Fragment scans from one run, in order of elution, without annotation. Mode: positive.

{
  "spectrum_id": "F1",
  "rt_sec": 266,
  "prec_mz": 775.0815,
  "peaks": [[124.115,40],[140.107,47],[180.028,21],[180.103,53],[191.070,50],[203.069,67],[204.070,25],[231.065,69],[244.173,23],[248.092,248],[249.092,48],[260.095,99],[342.168,1000],[343.172,260],[344.179,40],[370.166,164],[371.167,37],[432.147,37]]
}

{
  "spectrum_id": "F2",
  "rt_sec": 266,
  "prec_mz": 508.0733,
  "peaks": [[100.041,96],[143.083,495],[144.093,122],[155.017,151],[160.110,977],[161.115,112],[169.119,112],[171.065,107],[186.092,112],[190.080,115],[194.043,109],[196.070,104],[196.114,107],[199.052,130],[204.106,120],[205.129,117],[206.116,883],[207.118,117],[208.032,143],[214.125,195],[215.116,99],[232.095,526],[234.097,133],[254.068,120],[257.127,570],[259.134,107],[297.244,102],[303.135,1000],[304.138,263],[305.129,102],[343.164,201],[372.098,107],[404.094,104],[426.653,164],[440.127,133],[505.299,141]]
}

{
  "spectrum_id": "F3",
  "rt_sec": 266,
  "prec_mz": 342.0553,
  "peaks": [[107.051,169],[117.067,146],[119.082,156],[125.094,89],[131.871,48],[135.081,131],[136.112,32],[145.064,143],[152.106,153],[173.058,115],[175.074,38],[176.044,156],[191.069,1000],[192.077,124],[197.043,111],[198.990,115],[203.066,264],[204.070,89],[213.246,111],[221.847,134],[231.070,248],[248.092,242],[264.130,175],[266.140,207],[271.036,162],[286.045,73]]
}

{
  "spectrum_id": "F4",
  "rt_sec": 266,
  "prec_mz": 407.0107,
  "peaks": [[97.990,313],[122.103,223],[124.114,241],[150.032,235],[157.010,229],[165.102,223],[173.055,259],[175.092,247],[177.100,247],[187.005,241],[191.068,675],[191.088,277],[192.074,524],[194.029,283],[196.064,253],[204.069,313],[213.020,301],[214.073,283],[215.059,313],[232.046,307],[232.065,283],[232.101,223],[241.015,313],[248.091,916],[249.043,223],[249.088,446],[251.051,247],[260.093,301],[263.032,319],[280.245,223],[286.035,325],[287.022,247],[318.025,301],[342.165,1000],[369.152,313],[405.110,313]]
}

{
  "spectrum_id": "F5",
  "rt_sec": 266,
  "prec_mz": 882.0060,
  "peaks": [[198.782,75],[280.238,83],[299.100,81],[356.062,75],[369.848,79],[410.155,897],[411.159,162],[412.161,96],[426.127,138],[428.179,81],[431.030,92],[432.138,1000],[432.204,101],[433.141,243],[434.184,92],[435.159,107],[445.109,90],[464.081,81],[470.876,116],[511.096,83],[522.871,86],[570.060,81],[574.097,79],[628.066,81],[669.298,90],[680.263,96],[709.474,79],[743.200,79],[800.311,79],[829.221,77],[831.802,105],[835.353,79],[836.266,94],[837.212,88],[837.252,79],[841.302,86]]
}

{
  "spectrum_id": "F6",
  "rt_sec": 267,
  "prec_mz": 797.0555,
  "peaks": [[109.099,58],[116.065,51],[145.062,56],[161.089,63],[189.077,51],[229.034,52],[244.796,68],[245.110,50],[248.089,63],[252.172,67],[288.761,67],[311.086,58],[319.728,54],[342.174,58],[343.177,62],[346.201,52],[359.740,52],[390.125,51],[403.921,58],[410.154,1000],[411.160,415],[414.190,58],[415.665,51],[432.134,122],[433.148,117],[448.161,52],[450.179,58],[462.140,85],[476.702,58],[511.110,66],[529.111,54],[580.083,54],[634.091,62],[671.555,58],[687.002,51],[765.976,56]]
}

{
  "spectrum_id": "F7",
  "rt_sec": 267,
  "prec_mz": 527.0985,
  "peaks": [[95.081,209],[116.042,195],[140.107,423],[141.111,304],[152.106,268],[158.116,382],[166.119,191],[191.073,359],[196.058,182],[202.892,195],[203.068,491],[231.065,332],[232.065,186],[233.075,168],[248.088,1000],[250.093,214],[286.035,168],[326.130,186],[342.165,455],[343.165,523],[358.044,168],[369.182,232],[370.181,186],[394.940,173],[410.173,214],[416.299,195],[426.120,177],[432.146,186],[445.143,186],[446.105,214],[462.098,173],[467.694,318],[468.094,186],[481.264,336],[482.274,168],[487.095,177]]
}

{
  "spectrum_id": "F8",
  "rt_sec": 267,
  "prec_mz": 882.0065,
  "peaks": [[211.057,250],[241.274,188],[253.095,172],[304.990,292],[307.850,214],[324.149,229],[387.081,198],[397.154,182],[410.152,526],[411.161,229],[431.865,172],[432.140,1000],[432.916,229],[433.131,203],[434.130,167],[438.187,161],[448.125,193],[499.059,151],[500.043,208],[566.109,182],[570.084,156],[585.893,177],[599.114,193],[601.610,208],[619.016,167],[649.053,161],[679.998,198],[717.773,255],[730.025,156],[733.266,198],[734.031,156],[765.463,182],[815.284,188],[817.314,161],[836.291,182],[861.842,167]]
}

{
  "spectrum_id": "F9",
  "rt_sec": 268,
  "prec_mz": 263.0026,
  "peaks": [[103.057,124],[106.069,107],[107.086,130],[107.967,98],[111.010,95],[115.962,104],[116.970,130],[126.102,169],[133.057,133],[138.999,86],[141.065,151],[141.893,101],[145.016,130],[147.005,139],[151.075,83],[159.080,180],[161.061,1000],[172.111,74],[175.077,905],[176.083,840],[177.060,142],[182.058,124],[198.931,80],[203.076,133],[204.080,101],[205.079,112],[208.995,98],[212.143,104],[215.963,83],[216.939,112],[230.077,107],[233.072,104],[236.938,115],[238.014,151],[241.008,127],[259.981,80]]
}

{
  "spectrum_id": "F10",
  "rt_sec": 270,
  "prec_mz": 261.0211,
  "peaks": [[105.072,96],[115.939,60],[128.066,100],[133.069,269],[135.083,78],[137.019,68],[144.133,55],[146.034,78],[146.072,80],[151.072,77],[152.178,62],[159.086,60],[160.058,68],[160.988,28],[161.060,1000],[162.058,75],[171.138,73],[175.073,306],[176.082,954],[177.090,77],[191.072,41],[191.234,62],[192.201,94],[196.968,52],[204.073,205],[205.080,62],[208.903,44],[216.936,85],[217.085,75],[223.026,55],[234.942,68],[247.757,57],[248.089,60],[248.133,57]]
}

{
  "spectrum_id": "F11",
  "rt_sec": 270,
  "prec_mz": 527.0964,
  "peaks": [[95.089,259],[97.097,132],[110.056,145],[112.109,106],[124.117,121],[138.055,129],[140.106,646],[141.093,121],[141.113,132],[144.078,121],[152.109,140],[158.119,108],[163.037,113],[174.056,124],[191.071,251],[192.071,179],[203.068,203],[204.073,150],[218.189,119],[231.064,259],[248.093,871],[249.092,127],[260.088,190],[261.111,111],[266.078,116],[276.843,108],[278.060,153],[282.997,129],[285.984,129],[295.171,127],[342.169,1000],[343.208,206],[344.174,129],[369.182,261],[481.273,132],[482.267,158]]
}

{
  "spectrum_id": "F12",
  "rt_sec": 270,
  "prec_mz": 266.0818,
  "peaks": [[102.043,600],[109.058,453],[122.068,358],[127.099,326],[129.126,347],[133.025,379],[133.894,495],[136.128,326],[136.921,495],[150.904,316],[161.065,453],[162.062,1000],[166.053,389],[167.062,316],[175.072,568],[176.079,895],[177.083,811],[178.092,421],[179.084,347],[191.070,411],[200.016,474],[205.083,95],[209.960,389],[218.083,326],[224.996,53],[248.095,453],[249.128,274],[264.088,358]]
}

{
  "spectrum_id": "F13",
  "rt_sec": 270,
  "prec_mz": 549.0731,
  "peaks": [[133.986,782],[166.121,91],[195.043,673],[211.136,91],[251.212,1000],[260.119,437],[288.917,582],[292.895,418],[316.051,691],[318.139,636],[318.874,636],[322.145,455],[338.121,673],[353.999,509],[355.120,364],[358.880,600],[371.162,746],[393.154,582],[398.889,673],[425.934,527],[455.371,818],[469.167,636]]
}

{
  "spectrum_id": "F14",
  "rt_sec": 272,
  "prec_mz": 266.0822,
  "peaks": [[101.947,583],[107.088,352],[133.064,343],[146.065,398],[176.088,1000],[177.084,269],[178.091,343],[191.064,343],[194.906,519],[205.083,426],[264.218,389]]
}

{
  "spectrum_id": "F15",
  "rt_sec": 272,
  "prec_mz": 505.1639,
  "peaks": [[156.950,541],[181.052,475],[238.823,738],[241.086,541],[247.159,393],[263.897,131],[294.092,656],[305.132,689],[314.860,558],[316.147,656],[317.844,656],[336.041,475],[336.914,1000],[353.161,672],[355.187,639],[363.024,525],[378.835,295],[410.097,295],[413.902,574],[416.867,853],[417.860,508],[428.261,771],[428.855,459],[445.067,279],[455.167,197],[468.387,541],[471.169,82],[493.990,426],[499.732,246],[501.731,312],[502.020,279],[503.257,459]]
}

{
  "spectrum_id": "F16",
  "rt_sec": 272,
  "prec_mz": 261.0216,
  "peaks": [[101.950,234],[115.049,263],[118.848,234],[125.054,359],[135.087,311],[149.995,251],[158.926,234],[158.992,198],[161.060,1000],[162.058,275],[162.108,258],[167.085,204],[170.966,258],[175.071,270],[175.179,245],[176.082,335],[177.081,192],[183.117,287],[191.069,251],[204.074,204],[204.161,72],[212.938,293],[246.118,210],[257.892,186]]
}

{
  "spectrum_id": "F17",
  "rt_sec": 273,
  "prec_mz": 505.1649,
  "peaks": [[105.061,549],[134.097,775],[156.948,746],[190.956,395],[202.036,380],[211.046,521],[215.125,564],[237.941,803],[255.100,690],[262.022,282],[289.929,549],[303.137,1000],[305.919,183],[306.849,254],[309.914,366],[334.947,408],[367.837,437],[379.137,395],[438.016,634],[444.123,521],[464.175,395],[484.530,437],[493.742,648],[499.144,268],[501.557,197],[503.270,437],[503.337,113]]
}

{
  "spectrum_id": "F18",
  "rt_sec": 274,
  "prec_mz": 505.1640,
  "peaks": [[100.110,643],[111.079,679],[129.054,607],[156.072,733],[156.990,554],[158.967,643],[159.160,768],[160.113,661],[180.004,768],[193.085,643],[204.167,750],[207.109,929],[227.119,911],[247.942,858],[255.069,714],[261.105,572],[262.119,1000],[265.021,839],[278.903,821],[285.991,964],[292.899,661],[293.833,839],[332.113,536],[359.850,821],[371.243,572],[390.161,589],[406.831,554],[409.118,733],[413.850,572],[415.057,696],[425.084,768],[429.271,572],[441.359,536],[447.291,536],[448.829,786],[468.150,589]]
}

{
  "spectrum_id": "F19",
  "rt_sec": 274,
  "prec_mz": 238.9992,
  "peaks": [[105.032,402],[113.965,350],[118.103,445],[133.048,394],[139.052,255],[139.168,255],[155.054,146],[157.060,314],[166.066,1000],[167.041,380],[167.067,226],[173.980,168],[175.113,255],[182.064,307],[182.090,277],[182.851,131],[183.977,182],[192.066,672],[194.057,343],[195.073,212],[209.061,336],[210.081,336],[222.049,307]]
}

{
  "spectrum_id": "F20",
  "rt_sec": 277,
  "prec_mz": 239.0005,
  "peaks": [[107.067,437],[114.961,437],[119.084,336],[120.949,370],[128.066,302],[137.030,437],[139.055,521],[152.047,311],[154.063,269],[156.081,260],[156.998,386],[157.088,302],[160.892,361],[166.064,773],[170.059,302],[177.049,344],[181.077,597],[183.050,311],[184.076,370],[189.079,244],[192.041,378],[192.069,1000],[193.070,479],[194.058,538],[194.901,395],[195.068,370],[196.067,336],[197.175,420],[199.965,277],[203.064,277],[210.077,471],[211.056,420],[211.086,344],[221.058,513],[222.081,370],[224.055,260]]
}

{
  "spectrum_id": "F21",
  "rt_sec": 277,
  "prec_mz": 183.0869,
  "peaks": [[97.973,313],[98.966,535],[101.949,455],[127.847,91],[130.960,414],[131.044,515],[133.922,293],[155.056,1000],[158.811,51],[161.906,505],[163.959,344],[170.088,444]]
}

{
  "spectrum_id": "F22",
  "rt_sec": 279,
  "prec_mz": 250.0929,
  "peaks": [[97.879,277],[116.931,471],[121.026,1000],[133.067,471],[143.999,378],[148.037,244],[149.061,252],[150.815,235],[175.069,269],[180.084,252],[180.932,445],[190.071,260],[214.046,479],[223.031,311],[246.046,244],[248.083,412]]
}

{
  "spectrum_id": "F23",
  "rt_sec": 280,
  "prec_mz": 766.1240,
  "peaks": [[151.104,247],[206.118,428],[207.123,286],[213.095,292],[220.932,234],[231.150,221],[257.125,428],[258.128,461],[260.125,227],[277.149,669],[279.149,266],[292.085,247],[303.130,234],[311.012,221],[343.289,305],[356.167,266],[367.807,299],[388.923,273],[395.898,299],[412.822,234],[421.844,279],[426.945,273],[446.244,221],[458.878,318],[463.361,253],[464.247,1000],[465.261,221],[466.232,279],[468.116,266],[515.249,221],[522.789,299],[537.803,253],[548.919,227],[561.268,383],[562.272,227],[628.665,292]]
}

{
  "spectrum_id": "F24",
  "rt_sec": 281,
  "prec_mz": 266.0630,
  "peaks": [[164.880,394],[166.060,170],[177.967,53],[195.961,394],[197.010,1000],[218.942,394],[234.113,394]]
}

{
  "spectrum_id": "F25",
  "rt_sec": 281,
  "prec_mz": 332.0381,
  "peaks": [[109.143,170],[128.081,201],[133.984,327],[151.964,164],[158.931,333],[162.060,314],[163.082,333],[176.925,277],[190.064,289],[191.072,271],[214.906,239],[219.065,1000],[220.071,478],[234.003,340],[234.073,358],[274.124,31],[276.083,755],[276.118,145]]
}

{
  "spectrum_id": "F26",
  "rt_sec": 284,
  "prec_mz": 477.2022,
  "peaks": [[100.998,40],[125.065,161],[150.195,161],[158.967,77],[178.900,223],[186.114,135],[198.976,131],[206.866,69],[215.923,66],[249.156,95],[249.973,131],[250.177,1000],[251.180,182],[257.171,109],[259.093,139],[273.130,117],[286.311,73],[310.016,131],[312.861,109],[318.203,157],[322.134,142],[393.213,113],[399.168,131],[443.855,120],[460.227,109],[474.281,29]]
}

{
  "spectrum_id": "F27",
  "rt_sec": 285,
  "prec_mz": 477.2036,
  "peaks": [[182.093,101],[183.891,112],[203.087,159],[214.912,112],[246.974,199],[249.140,78],[249.823,142],[250.018,172],[250.178,1000],[250.953,47],[251.176,392],[252.722,24],[264.953,34],[298.835,91],[299.014,118],[342.884,108],[351.129,108],[356.378,176],[361.915,61],[416.307,34]]
}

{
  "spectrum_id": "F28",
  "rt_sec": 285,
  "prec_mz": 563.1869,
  "peaks": [[107.959,1000],[171.091,509],[214.924,636],[220.926,636],[259.003,745],[329.962,91],[335.218,654],[342.055,164],[358.327,672],[389.261,564],[389.886,473],[399.852,600],[408.032,727],[428.954,582],[436.976,473],[456.868,454],[465.197,891],[481.263,745],[494.261,236],[508.225,436],[537.010,564],[540.257,327],[549.013,454],[556.218,273]]
}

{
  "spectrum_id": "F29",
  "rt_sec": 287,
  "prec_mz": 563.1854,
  "peaks": [[102.063,544],[123.077,405],[132.933,671],[138.903,519],[141.067,494],[147.012,443],[158.964,494],[175.029,443],[177.126,671],[202.912,532],[206.926,772],[215.131,468],[251.190,431],[251.868,582],[256.160,405],[257.992,393],[284.687,544],[286.688,481],[289.736,418],[303.148,380],[337.103,1000],[337.185,506],[345.210,418],[365.205,393],[369.408,747],[397.476,494],[419.310,494],[440.837,494],[450.860,582],[465.025,582],[467.251,557],[468.719,696],[492.033,431],[515.412,380],[523.472,494],[560.192,671]]
}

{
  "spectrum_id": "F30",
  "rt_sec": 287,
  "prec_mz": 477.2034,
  "peaks": [[97.014,89],[116.158,101],[126.029,76],[127.877,86],[132.010,44],[157.088,103],[183.042,91],[235.904,99],[245.120,96],[249.147,94],[250.178,1000],[251.178,108],[252.982,67],[284.143,67],[288.995,81],[322.885,113],[347.180,91],[388.147,118],[417.169,79],[463.267,30],[475.278,81]]
}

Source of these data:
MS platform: maXis
Run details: material: natural product library compound MLS001140583; method: Bruker maXis qTOF, positive ESI, C18 reversed phase LC-MS/MS; run type: standard
Data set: NIH Natural Products Library
Accession: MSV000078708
